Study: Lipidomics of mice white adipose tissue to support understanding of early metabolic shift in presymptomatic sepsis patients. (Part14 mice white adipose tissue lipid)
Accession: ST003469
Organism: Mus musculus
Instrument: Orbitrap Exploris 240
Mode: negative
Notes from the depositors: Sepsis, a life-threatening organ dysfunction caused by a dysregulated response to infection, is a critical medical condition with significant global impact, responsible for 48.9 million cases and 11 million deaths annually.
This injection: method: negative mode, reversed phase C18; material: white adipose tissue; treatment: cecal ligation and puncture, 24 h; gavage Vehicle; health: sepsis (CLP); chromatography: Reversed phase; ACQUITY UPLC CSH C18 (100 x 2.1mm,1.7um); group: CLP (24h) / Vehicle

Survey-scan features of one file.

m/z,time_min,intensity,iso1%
488.163,1.68,1.6e5,26
683.057,1.69,4.3e5,48
693.950,1.69,3.1e5,35
691.953,1.69,2.8e5,49
567.088,1.69,2.3e5,58
618.158,1.69,2.3e5,33
701.982,1.69,1.9e5,49
628.187,1.69,1.4e5,30
462.299,1.71,1.7e5,22
412.043,1.72,2.4e5,22
547.092,1.72,1.6e5,34
637.053,1.73,1.7e5,57
533.040,1.74,2.4e5,37
551.965,1.74,1.4e5,49
230.766,1.75,1.5e5,-
514.111,1.77,1.8e5,31
596.009,1.79,6.3e5,43
606.038,1.79,3.0e5,44
219.845,1.80,7.0e5,-
221.842,1.80,4.5e5,-
255.822,1.80,1.5e5,-
303.939,1.80,1.3e5,-
445.078,1.81,5.1e5,31
207.837,1.81,4.6e5,-
205.840,1.81,4.5e5,-
215.868,1.81,4.2e5,-
506.050,1.81,3.6e5,35
516.079,1.81,3.3e5,53
541.980,1.81,3.2e5,39
485.963,1.81,2.6e5,30
552.009,1.81,2.5e5,34
229.920,1.81,2.1e5,-
440.027,1.81,2.0e5,41
471.941,1.81,1.8e5,23
490.003,1.81,1.4e5,29
531.952,1.81,1.4e5,29
440.119,1.82,1.3e5,-
626.002,1.83,3.6e5,56
607.077,1.83,3.1e5,51
581.994,1.83,2.8e5,48
563.069,1.83,2.7e5,47
655.061,1.84,1.4e5,47
636.031,1.86,2.9e5,46
447.063,1.87,5.9e5,37
449.043,1.87,2.5e5,44
651.107,1.87,1.6e5,46
231.918,1.87,1.4e5,-
448.087,1.88,5.1e5,24
442.052,1.88,3.7e5,23
406.145,1.88,2.6e5,32
357.013,1.88,2.4e5,29
489.174,1.88,1.7e5,26
221.889,1.88,1.7e5,-
377.142,1.88,1.7e5,-
219.892,1.88,1.6e5,-
521.082,1.88,1.5e5,45
458.116,1.88,1.4e5,24
462.139,1.88,1.4e5,-
468.145,1.88,1.3e5,39
299.026,1.89,6.4e5,-
277.217,1.89,1.7e5,-
498.070,1.89,1.7e5,24
439.192,1.89,1.7e5,28
300.026,1.89,1.5e5,-
221.025,1.92,4.9e5,7
766.306,1.92,1.9e5,34
636.349,1.93,5.3e5,29
698.319,1.93,4.5e5,32
493.242,1.93,3.6e5,26
299.002,1.93,2.6e5,8
508.340,1.93,2.4e5,26
558.333,1.93,2.2e5,21
239.949,1.93,2.0e5,-
713.284,1.93,1.5e5,-
512.166,1.93,1.3e5,30
620.324,1.93,1.3e5,41
704.336,1.93,1.3e5,36
252.997,1.94,1.3e5,-
577.085,1.98,7.2e5,47
596.010,1.98,6.8e5,44
655.976,1.98,4.3e5,48
637.052,1.98,4.0e5,45
606.038,1.98,3.6e5,47
441.301,1.98,2.1e5,-
667.005,1.98,1.4e5,-
585.981,1.99,3.0e5,-
587.978,1.99,2.5e5,-
299.026,2.00,3.4e5,-
232.764,2.00,2.7e5,-
694.110,2.00,2.5e5,-
1051.169,2.00,1.6e5,-
255.770,2.00,1.5e5,-
683.006,2.01,7.1e5,42
678.062,2.01,6.0e5,-
695.110,2.01,4.7e5,54
623.108,2.01,3.8e5,35
201.071,2.01,1.9e5,-
507.121,2.01,1.9e5,-
687.018,2.01,1.9e5,-
618.057,2.01,1.7e5,-
764.056,2.01,1.3e5,-
720.011,2.02,1.1e6,56
297.047,2.02,8.5e5,27
668.033,2.02,8.2e5,54
203.087,2.02,7.3e5,-
695.976,2.02,6.8e5,62
730.039,2.02,6.3e5,59
607.137,2.02,6.0e5,-
1122.193,2.02,4.6e5,76
719.091,2.02,4.5e5,40
701.085,2.02,4.2e5,-
664.061,2.02,4.1e5,32
693.036,2.02,3.4e5,54
635.059,2.02,3.3e5,51
1158.170,2.02,2.9e5,83
371.066,2.02,2.7e5,-
706.005,2.02,2.7e5,42
714.035,2.02,2.2e5,48
704.006,2.02,2.1e5,63
625.030,2.02,1.9e5,-
606.140,2.02,1.6e5,-
1169.193,2.02,1.5e5,-
693.135,2.02,1.5e5,-
225.025,2.03,9.4e5,-
561.131,2.03,5.8e5,43
658.004,2.03,5.0e5,56
702.086,2.03,3.6e5,49
748.044,2.03,3.4e5,65
667.116,2.03,3.3e5,59
738.016,2.03,2.9e5,68
203.074,2.03,2.7e5,-
609.135,2.03,2.6e5,-
463.288,2.03,2.1e5,-
234.761,2.03,2.0e5,-
762.057,2.03,1.9e5,-
679.063,2.04,2.4e5,-
697.047,2.04,1.9e5,-
952.263,2.05,3.6e5,69
608.137,2.05,2.9e5,-
963.292,2.05,2.6e5,-
933.336,2.05,2.6e5,63
962.291,2.05,2.3e5,-
548.297,2.05,1.4e5,-
852.231,2.06,4.6e5,76
488.075,2.06,3.0e5,-
889.369,2.06,2.8e5,69
490.072,2.06,2.7e5,-
834.308,2.06,2.2e5,65
873.398,2.06,1.4e5,-
523.062,2.07,9.2e5,45
445.238,2.07,6.0e5,-
474.192,2.07,5.3e5,28
862.260,2.07,3.1e5,83
417.243,2.07,2.3e5,-
458.127,2.07,2.3e5,-
452.139,2.07,1.7e5,-
356.129,2.07,1.7e5,-
429.266,2.07,1.5e5,-
415.285,2.08,2.3e5,-
477.141,2.08,1.6e5,-
727.104,2.08,1.3e5,55
388.043,2.10,3.3e5,16
712.029,2.10,1.7e5,56
219.845,2.13,5.8e5,-
221.842,2.13,4.3e5,-
205.840,2.13,3.4e5,-
207.837,2.13,3.4e5,-
215.868,2.13,3.1e5,-
341.049,2.13,2.4e5,-
217.866,2.13,2.4e5,-
596.009,2.13,2.4e5,56
577.084,2.13,2.1e5,46
229.874,2.13,1.6e5,-
299.002,2.14,1.9e5,-
229.920,2.14,1.6e5,-
261.892,2.14,1.5e5,-
606.038,2.14,1.3e5,47
209.834,2.14,1.3e5,-
494.105,2.15,8.1e5,-
239.949,2.15,1.8e5,-
488.116,2.15,1.3e5,-
513.117,2.15,1.3e5,-
207.976,2.15,1.3e5,-
458.128,2.16,5.0e5,-
671.099,2.16,3.3e5,-
452.139,2.16,2.9e5,-
672.100,2.16,2.3e5,66
523.061,2.16,2.3e5,45
371.066,2.17,5.9e5,35
417.244,2.17,5.1e5,-
595.101,2.17,4.3e5,60
429.266,2.17,2.6e5,28
683.504,2.18,2.7e5,52
337.205,2.18,1.4e5,-
752.510,2.20,9.1e5,48
421.226,2.20,8.9e5,24
339.200,2.20,8.2e5,27
474.192,2.20,7.9e5,22
297.153,2.20,7.5e5,20
735.520,2.20,6.2e5,47
